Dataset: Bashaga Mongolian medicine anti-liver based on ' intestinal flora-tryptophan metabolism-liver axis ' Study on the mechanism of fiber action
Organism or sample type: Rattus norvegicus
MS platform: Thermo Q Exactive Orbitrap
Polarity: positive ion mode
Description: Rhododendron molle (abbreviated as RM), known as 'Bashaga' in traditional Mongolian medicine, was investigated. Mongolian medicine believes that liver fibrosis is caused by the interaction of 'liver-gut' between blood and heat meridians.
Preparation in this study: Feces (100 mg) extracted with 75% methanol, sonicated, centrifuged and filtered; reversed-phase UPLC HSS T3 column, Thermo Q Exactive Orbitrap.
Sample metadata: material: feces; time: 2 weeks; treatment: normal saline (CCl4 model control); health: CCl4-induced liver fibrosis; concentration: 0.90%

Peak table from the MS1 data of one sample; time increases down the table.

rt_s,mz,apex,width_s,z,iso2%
88,329.219,8.0e5,8,-,-
88,310.150,7.9e5,6,-,-
88,305.135,7.9e5,8,-,-
88,391.186,7.8e5,8,-,-
88,321.129,7.7e5,8,-,-
88,272.172,7.6e5,8,-,-
88,142.086,7.5e5,15,-,-
88,187.108,7.4e5,11,-,-
88,131.046,7.2e5,8,-,-
88,185.092,7.0e5,13,-,-
88,155.034,6.9e5,11,-,-
88,230.114,6.9e5,15,-,-
88,201.087,6.8e5,13,-,-
88,197.056,6.6e5,8,-,-
88,170.081,6.4e5,13,-,-
88,241.119,6.3e5,8,-,-
88,222.088,6.1e5,8,-,-
88,202.108,5.8e5,13,-,-
88,222.055,5.6e5,8,-,-
88,280.139,5.5e5,19,-,-
88,231.098,5.1e5,17,-,-
88,201.124,5.0e5,17,-,-
88,330.140,5.0e5,15,-,-
88,400.208,4.9e5,11,-,-
88,282.109,4.9e5,6,-,-
88,366.140,4.8e5,11,-,-
88,289.140,4.7e5,17,-,-
88,249.145,4.6e5,23,-,-
88,172.097,4.5e5,17,-,-
88,174.088,4.5e5,8,-,-
88,278.124,4.4e5,19,-,-
88,155.082,4.4e5,11,-,-
88,295.103,4.4e5,17,-,-
88,254.114,4.4e5,11,-,-
88,217.119,4.3e5,19,-,-
88,196.072,4.2e5,8,-,-
88,242.114,4.1e5,23,-,-
88,275.124,4.1e5,19,-,-
88,299.135,4.1e5,15,-,-
88,276.017,4.0e5,23,-,-
88,522.204,4.0e5,6,-,-
88,270.117,4.0e5,8,-,-
88,243.134,3.9e5,15,-,-
88,273.156,3.7e5,11,-,-
88,199.108,3.5e5,21,-,-
88,170.093,3.5e5,11,-,-
88,232.093,3.5e5,11,-,-
88,359.156,3.4e5,25,-,-
88,298.176,3.4e5,17,-,-
88,292.140,3.4e5,19,-,-
88,284.124,3.4e5,8,-,-
88,228.098,3.4e5,28,-,-
88,244.093,3.4e5,11,-,-
88,270.145,3.4e5,19,-,-
88,223.144,3.0e5,11,-,-
88,283.129,2.8e5,8,-,-
88,301.140,2.8e5,11,-,-
88,337.161,2.7e5,13,-,-
90,148.138,1.6e6,11,-,-
90,308.127,1.1e6,8,-,-
90,146.154,9.6e5,8,-,-
90,131.118,8.0e5,29,-,-
90,559.095,7.8e5,8,-,-
90,204.123,7.7e5,13,-,-
90,274.187,7.2e5,8,-,-
90,188.103,6.1e5,8,-,-
90,290.135,6.0e5,8,-,-
90,190.144,5.6e5,8,-,-
90,242.102,5.6e5,11,-,-
90,252.171,5.4e5,8,-,-
90,218.114,5.3e5,19,-,-
90,365.240,4.8e5,8,-,-
90,215.127,4.8e5,8,-,-
90,184.076,4.1e5,8,-,-
90,259.129,4.0e5,21,-,-
90,341.182,3.8e5,6,-,-
90,213.124,3.7e5,19,-,-
90,200.092,3.6e5,17,-,-
90,271.129,3.6e5,11,-,-
90,240.134,3.5e5,8,-,-
90,305.146,3.4e5,8,-,-
90,259.093,3.2e5,8,-,-
90,186.113,3.1e5,17,-,-
90,260.124,3.0e5,11,-,-
90,268.104,2.9e5,9,-,-
90,135.092,2.9e5,9,-,-
90,171.113,2.7e5,11,-,-
90,261.108,2.7e5,21,-,-
90,216.207,2.6e5,9,-,-
90,527.159,2.6e5,11,-,-
90,125.071,2.4e5,15,-,-
90,172.108,2.4e5,17,-,-
90,255.098,2.4e5,8,-,-
90,209.092,2.2e5,8,-,-
90,323.145,2.0e5,25,-,-
90,173.056,1.2e5,15,-,-
92,172.977,1.5e6,23,-,-
92,353.207,6.2e5,9,-,-
92,125.986,4.2e5,8,-,-
92,306.155,3.0e5,11,-,-
92,336.156,2.1e5,9,-,-
92,112.076,1.8e5,15,-,-
94,173.985,1.5e6,15,-,-
94,127.980,8.7e5,11,-,-
94,104.964,5.9e5,13,-,-
94,145.990,4.2e5,13,-,-
94,162.993,3.0e5,13,-,-
94,114.964,2.7e5,9,-,-
94,159.013,2.5e5,11,-,-
94,126.956,2.3e5,36,-,-
94,168.983,1.8e5,9,-,-
94,130.017,1.3e5,30,-,-
96,144.998,2.6e5,15,-,-
96,182.029,2.0e5,11,-,-
98,149.961,4.3e5,23,-,-
98,144.982,3.6e5,25,-,-
98,216.967,2.0e5,13,-,-
101,146.962,7.4e5,56,-,-
101,130.982,2.3e5,19,-,-
101,168.014,1.8e5,15,-,-
103,121.029,1.5e5,43,-,-
103,125.060,1.5e5,32,-,-
103,161.096,1.3e5,43,-,-
105,217.068,3.4e5,23,-,-
105,219.175,1.5e5,43,-,-
107,136.953,9.3e5,25,-,-
107,229.975,3.6e5,17,-,-
107,176.128,3.1e5,15,-,-
107,242.892,1.9e5,23,-,-
107,254.889,1.5e5,12,-,-
107,211.941,1.3e5,23,-,-
107,113.960,1.3e5,10,-,-
107,125.096,1.2e5,28,-,-
109,157.974,1.9e6,28,1,11
109,148.977,1.7e6,45,-,-
109,142.959,1.6e6,21,1,-
109,140.962,1.4e6,10,1,22
109,276.897,1.3e6,19,-,-
109,287.889,1.2e6,8,-,-
109,184.986,1.1e6,34,-,-
109,107.951,1.0e6,21,-,-
109,145.955,9.7e5,34,-,-
109,163.965,9.5e5,32,-,-
109,126.972,8.9e5,74,-,-
109,282.884,8.7e5,8,-,-
109,223.989,8.4e5,53,-,-
109,246.862,7.9e5,8,-,-
109,131.930,7.8e5,32,-,-
109,142.967,7.5e5,72,-,-
109,259.894,7.4e5,8,-,-
109,305.900,7.1e5,8,-,-
109,116.972,7.1e5,12,-,-
109,182.962,6.5e5,23,-,-
109,149.941,6.4e5,32,-,-
109,125.961,6.0e5,21,-,-
109,241.884,5.8e5,8,-,-
109,158.972,5.6e5,17,-,-
109,177.980,5.5e5,23,-,-
109,114.967,5.3e5,19,-,-
109,140.996,5.3e5,34,-,-
109,162.969,5.0e5,19,-,-
109,100.932,4.7e5,23,-,-
109,114.957,4.6e5,28,-,-
109,186.981,4.3e5,34,-,-
109,137.964,4.2e5,53,-,-
109,236.878,3.7e5,8,-,-
109,108.959,3.5e5,15,-,-
109,253.881,3.3e5,19,-,-
109,262.878,3.3e5,6,-,-
109,119.951,3.1e5,28,-,-
109,117.980,2.9e5,15,-,-
109,151.938,2.9e5,25,-,-
109,115.980,2.9e5,12,-,-
109,142.991,2.8e5,15,-,-
109,221.963,2.7e5,23,-,-
109,133.927,2.5e5,30,-,-
109,183.989,2.5e5,43,-,-
109,187.964,2.4e5,21,-,-
109,116.967,2.4e5,21,-,-
109,177.957,2.3e5,28,-,-
109,178.960,2.3e5,25,-,-
109,201.972,2.2e5,28,-,-
109,295.871,2.1e5,15,-,-
109,164.948,2.1e5,15,-,-
109,129.979,2.0e5,25,-,-
109,116.952,1.9e5,12,-,-
109,146.938,1.9e5,15,-,-
109,248.901,1.8e5,23,-,-
109,193.930,1.8e5,34,-,-
109,132.970,1.8e5,8,-,-
109,201.865,1.7e5,17,-,-
109,121.967,1.7e5,15,-,-
109,112.967,1.7e5,15,-,-
109,116.948,1.7e5,21,-,-
109,231.899,1.7e5,10,-,-
109,203.972,1.7e5,28,-,-
109,363.790,1.6e5,12,-,-
109,144.139,1.6e5,45,-,-
109,178.975,1.5e5,21,-,-
109,129.959,1.5e5,17,-,-
109,274.902,1.5e5,15,-,-
109,113.968,1.5e5,21,-,-
109,176.985,1.4e5,8,-,-
109,115.076,1.4e5,43,-,-
109,304.892,1.4e5,12,-,-
109,114.949,1.4e5,21,-,-
109,156.983,1.4e5,21,-,-
109,165.963,1.4e5,21,-,-
109,143.975,1.3e5,10,-,-
109,303.884,1.3e5,15,-,-
109,219.876,1.3e5,21,-,-
109,119.976,1.3e5,19,-,-
109,235.960,1.3e5,43,-,-
109,235.870,1.2e5,17,-,-
111,176.972,5.5e5,40,-,-
111,216.098,2.7e5,19,-,-
111,236.150,2.7e5,10,-,-
111,167.463,1.9e5,15,-,-
111,153.998,1.4e5,19,-,-
111,275.889,1.4e5,23,-,-
111,180.069,1.2e5,8,-,-
113,219.098,5.3e5,11,-,-
113,188.103,5.0e5,11,-,-
113,172.108,4.7e5,13,-,-
113,218.011,4.1e5,15,-,-
113,202.192,3.2e5,17,-,-
113,140.082,3.1e5,15,-,-
113,153.956,2.7e5,19,-,-
113,179.972,2.2e5,30,-,-
113,102.971,2.0e5,28,-,-
113,143.997,1.9e5,47,-,-
113,185.949,1.7e5,32,-,-
113,251.021,1.7e5,19,-,-
113,208.118,1.6e5,13,-,-
113,324.217,1.4e5,19,-,-
113,164.092,1.3e5,19,-,-
115,172.061,2.0e5,28,-,-
115,200.092,1.6e5,19,-,-
117,114.092,1.3e6,38,-,-
117,162.076,1.2e6,17,-,-
117,135.946,7.2e5,19,-,-
117,224.140,5.0e5,25,-,-
117,166.050,3.0e5,13,-,-
117,130.098,2.8e5,17,-,-
117,163.940,2.2e5,19,-,-
119,204.044,8.2e5,11,-,-
119,206.103,7.4e5,20,-,-
119,246.061,2.9e5,13,-,-
119,139.982,2.3e5,32,-,-
119,202.951,2.3e5,34,-,-
119,129.066,2.2e5,21,-,-
119,316.103,1.8e5,19,-,-
119,308.900,1.6e5,32,-,-
119,113.060,1.6e5,32,-,-
119,262.985,1.5e5,17,-,-
119,279.016,1.4e5,23,-,-
119,202.988,1.3e5,40,-,-
119,156.975,1.2e5,34,-,-
122,146.118,1.8e6,11,-,-
122,219.134,1.8e6,11,-,-
122,137.059,1.8e6,9,-,-
122,146.154,1.5e6,9,-,-
122,230.114,1.1e6,11,-,-
122,220.118,1.1e6,11,-,-
122,154.087,1.0e6,11,-,-
122,112.051,1.0e6,11,-,-
122,233.113,9.5e5,9,-,-
122,203.103,8.9e5,11,-,-
122,160.097,8.8e5,11,-,-
122,174.113,8.7e5,19,-,-
122,217.155,8.6e5,13,-,-
122,186.113,7.1e5,9,-,-
122,217.130,7.0e5,11,-,-
122,216.207,6.9e5,11,-,-
122,308.128,6.4e5,9,-,-
122,289.140,6.1e5,13,-,-
122,115.051,5.8e5,11,-,-
122,305.135,5.6e5,11,-,-
122,157.098,5.6e5,11,-,-
122,244.093,5.5e5,9,-,-
122,246.145,5.3e5,9,-,-
122,201.124,5.2e5,11,-,-
122,169.990,5.0e5,11,-,-
122,203.114,4.8e5,9,-,-
122,239.139,4.3e5,11,-,-
122,182.081,4.2e5,11,-,-
122,314.070,4.2e5,9,-,-
122,210.076,4.1e5,11,-,-
122,320.145,4.1e5,13,-,-
122,241.975,4.0e5,11,-,-
122,146.093,4.0e5,11,-,-
122,159.113,3.9e5,11,-,-
122,256.082,3.8e5,11,-,-
122,213.087,3.8e5,11,-,-
122,296.099,3.7e5,11,-,-
122,301.151,2.9e5,11,-,-
122,273.145,2.8e5,11,-,-
122,215.103,2.8e5,15,-,-
122,128.082,2.5e5,13,-,-
122,199.119,2.5e5,11,-,-
122,185.092,2.5e5,13,-,-
122,180.077,2.5e5,11,-,-
122,288.156,2.4e5,9,-,-
122,192.123,2.4e5,11,-,-
122,259.129,2.3e5,15,-,-
122,126.092,2.2e5,11,-,-
122,391.186,2.2e5,9,-,-
122,173.129,2.1e5,15,-,-
122,164.071,2.0e5,11,-,-
122,232.082,2.0e5,15,-,-
122,217.119,1.9e5,28,-,-
122,274.188,1.9e5,9,-,-
122,250.129,1.8e5,13,-,-
122,274.140,1.8e5,17,-,-
122,233.150,1.7e5,9,-,-
122,271.263,1.7e5,47,-,-
122,271.129,1.7e5,9,-,-
122,273.119,1.7e5,9,-,-
122,203.996,1.6e5,11,-,-
122,335.145,1.6e5,15,-,-
122,197.092,1.5e5,11,-,-
122,227.139,1.4e5,17,-,-
122,207.965,1.4e5,36,-,-
122,302.135,1.4e5,11,-,-
122,333.166,1.3e5,11,-,-
122,271.140,1.3e5,13,-,-
122,129.103,1.2e5,15,-,-
124,152.071,9.6e5,13,-,-
124,204.123,9.1e5,13,-,-
124,155.034,8.1e5,9,-,-
124,154.050,6.2e5,11,-,-
124,246.134,5.8e5,15,-,-
124,264.144,5.8e5,17,-,-
124,222.088,5.7e5,13,-,-
124,158.118,5.6e5,13,-,-
124,258.109,5.6e5,22,-,-
124,307.150,5.5e5,11,-,-
124,241.130,5.5e5,9,-,-
124,288.144,4.1e5,28,-,-
124,285.108,3.0e5,15,-,-
124,252.171,2.9e5,11,-,-
124,196.061,2.6e5,13,-,-
124,455.048,2.5e5,13,-,-
124,285.145,2.5e5,9,-,-
124,280.139,2.4e5,13,-,-
124,254.125,2.3e5,11,-,-
124,247.129,2.3e5,15,-,-
124,260.161,2.2e5,9,-,-
124,201.087,2.2e5,13,-,-
124,241.119,2.2e5,27,-,-
124,275.124,2.1e5,13,-,-
124,150.078,2.0e5,9,-,-
124,291.155,2.0e5,13,-,-
124,306.155,1.9e5,22,-,-
124,347.017,1.7e5,6,-,-
124,351.176,1.7e5,13,-,-
124,195.077,1.6e5,9,-,-
124,224.114,1.6e5,15,-,-
124,221.154,1.2e5,43,-,-
126,230.970,1.0e6,9,-,-
126,184.965,9.7e5,9,-,-
126,225.991,9.2e5,9,-,-
126,211.108,3.3e5,13,-,-
126,229.962,2.8e5,11,-,-
126,207.981,2.5e5,9,-,-
126,263.160,2.3e5,13,-,-
126,156.102,2.0e5,22,-,-
126,158.093,1.8e5,9,-,-
126,298.104,1.3e5,13,-,-
126,176.071,1.3e5,13,-,-
128,154.061,1.2e6,11,-,-
128,283.140,5.5e5,13,-,-
128,353.207,4.9e5,13,-,-
128,282.119,3.0e5,13,-,-
128,134.035,2.9e5,9,-,-
128,102.056,2.2e5,15,-,-
128,125.071,1.9e5,17,-,-
128,256.104,1.4e5,9,-,-
128,187.072,1.2e5,15,-,-
130,277.140,1.3e6,13,1,-
130,104.053,1.2e6,9,-,-
130,145.061,6.1e5,11,-,-
130,140.034,3.2e5,13,-,-
130,125.037,2.3e5,15,-,-
130,134.045,2.1e5,11,-,-
130,135.028,1.8e5,9,-,-
130,249.145,1.6e5,28,-,-
132,121.040,1.0e6,13,-,-
132,168.113,8.1e5,15,-,-
132,140.952,8.0e5,93,-,-
132,150.055,7.9e5,13,1,-
132,176.960,7.5e5,15,-,-
132,244.986,6.9e5,11,-,-
132,206.139,5.8e5,13,-,-
132,127.051,5.5e5,11,-,-
132,158.949,4.4e5,13,-,-
132,180.990,4.2e5,17,-,-
132,186.957,4.1e5,61,-,-
132,199.976,3.8e5,11,-,-
132,190.119,2.7e5,13,-,-
